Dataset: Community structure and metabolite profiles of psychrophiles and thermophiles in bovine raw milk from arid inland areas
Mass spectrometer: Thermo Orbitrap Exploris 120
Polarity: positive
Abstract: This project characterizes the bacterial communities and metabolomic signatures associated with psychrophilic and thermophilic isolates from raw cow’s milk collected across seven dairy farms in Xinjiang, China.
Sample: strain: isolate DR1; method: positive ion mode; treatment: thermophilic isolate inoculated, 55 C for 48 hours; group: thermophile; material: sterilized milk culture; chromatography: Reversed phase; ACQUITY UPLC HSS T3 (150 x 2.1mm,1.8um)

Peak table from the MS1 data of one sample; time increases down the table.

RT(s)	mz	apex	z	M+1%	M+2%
375	307.2278	2.1e5	-	-	-
375	283.2639	9.5e4	-	-	-
375	678.1211	9.2e4	-	-	-
375	482.4067	7.2e4	-	-	-
375	391.1657	5.8e5	1	29	-
375	414.2411	5.0e5	1	27	-
375	386.2104	2.9e5	-	-	-
375	224.9892	1.5e5	-	-	-
375	338.3927	1.4e5	-	-	-
375	392.8442	1.2e5	-	-	-
375	127.1121	1.2e5	-	-	-
375	368.3903	9.3e4	-	-	-
375	408.3528	8.8e4	-	-	-
375	808.5825	8.5e4	-	-	-
375	602.5226	7.4e4	-	-	-
375	145.9859	7.4e4	-	-	-
375	145.0499	7.2e4	-	-	-
376	415.3579	2.3e5	-	-	-
376	226.2173	1.5e5	-	-	-
376	742.5391	1.5e5	-	-	-
376	599.4049	1.3e5	-	-	-
376	662.7778	1.2e5	3	129	-
376	184.1701	5.6e4	-	-	-
376	209.1542	2.4e5	-	-	-
376	328.2262	1.2e5	-	-	-
376	355.0707	8.0e4	-	-	-
376	302.2695	2.4e5	-	-	-
376	433.3299	2.0e5	-	-	-
376	802.6895	1.7e5	-	-	-
376	453.3362	1.3e5	-	-	-
376	704.5227	1.1e5	-	-	-
376	824.6557	9.5e4	-	-	-
376	144.0659	7.9e4	-	-	-
376	446.4041	4.7e5	1	37	-
376	354.2856	3.1e5	-	-	-
376	817.6522	1.1e5	-	-	-
376	387.2721	9.5e4	-	-	-
376	541.1218	8.7e4	-	-	-
377	200.9730	4.5e5	-	-	-
377	456.4426	4.2e5	1	26	-
377	338.3003	2.5e5	-	-	-
377	359.2423	1.9e5	-	-	-
377	685.6553	1.2e5	-	-	-
377	410.3877	1.1e5	-	-	-
377	337.2758	1.1e5	-	-	-
377	417.2418	9.9e4	-	-	-
377	258.2433	8.4e4	-	-	-
377	125.0843	6.3e4	-	-	-
377	440.3192	1.5e5	-	-	-
377	399.8497	1.3e5	-	-	-
377	712.4933	1.1e5	-	-	-
377	772.5861	1.0e5	-	-	-
377	985.6457	9.3e4	-	-	-
377	113.0349	6.8e4	-	-	-
377	339.3242	2.0e5	-	-	-
377	727.4663	1.5e5	-	-	-
377	584.7295	1.4e5	-	-	-
377	123.9647	9.9e4	-	-	-
377	385.3491	8.1e4	-	-	-
378	379.3369	4.7e5	-	-	-
378	356.3527	3.5e5	-	-	-
378	386.3644	1.7e5	-	-	-
378	418.3373	1.1e5	-	-	-
378	679.6195	1.1e5	-	-	-
378	129.0914	1.0e5	-	-	-
378	379.3691	9.8e4	-	-	-
378	179.1072	8.9e4	-	-	-
378	583.0769	8.8e4	-	-	-
378	263.2374	8.7e4	-	-	-
378	112.0207	7.8e4	-	-	-
378	537.5370	7.1e4	-	-	-
378	703.5764	5.0e5	-	-	-
378	280.2645	3.2e5	-	-	-
378	676.6812	3.0e5	-	-	-
378	269.2122	2.3e5	-	-	-
378	338.3930	2.2e5	-	-	-
378	113.0964	2.0e5	-	-	-
378	320.2571	1.8e5	-	-	-
378	115.0756	1.4e5	-	-	-
378	343.3418	1.2e5	-	-	-
378	198.1858	1.2e5	-	-	-
378	378.3242	7.4e4	-	-	-
378	429.0903	2.0e5	-	-	-
378	354.9331	1.4e5	-	-	-
378	244.2641	1.2e5	-	-	-
378	219.1751	6.8e4	-	-	-
378	391.2465	2.3e5	-	-	-
378	468.4428	1.5e5	-	-	-
378	126.0553	6.1e4	-	-	-
379	303.3053	2.9e5	-	-	-
379	410.0675	2.2e5	-	-	-
379	197.1542	1.1e5	-	-	-
379	448.1005	1.0e5	-	-	-
379	423.2743	9.2e4	-	-	-
379	702.5091	8.6e4	-	-	-
379	342.3376	5.0e5	-	-	-
379	709.4789	9.5e4	-	-	-
379	577.5203	3.8e5	-	-	-
379	564.4636	2.4e5	-	-	-
379	217.1481	2.2e5	-	-	-
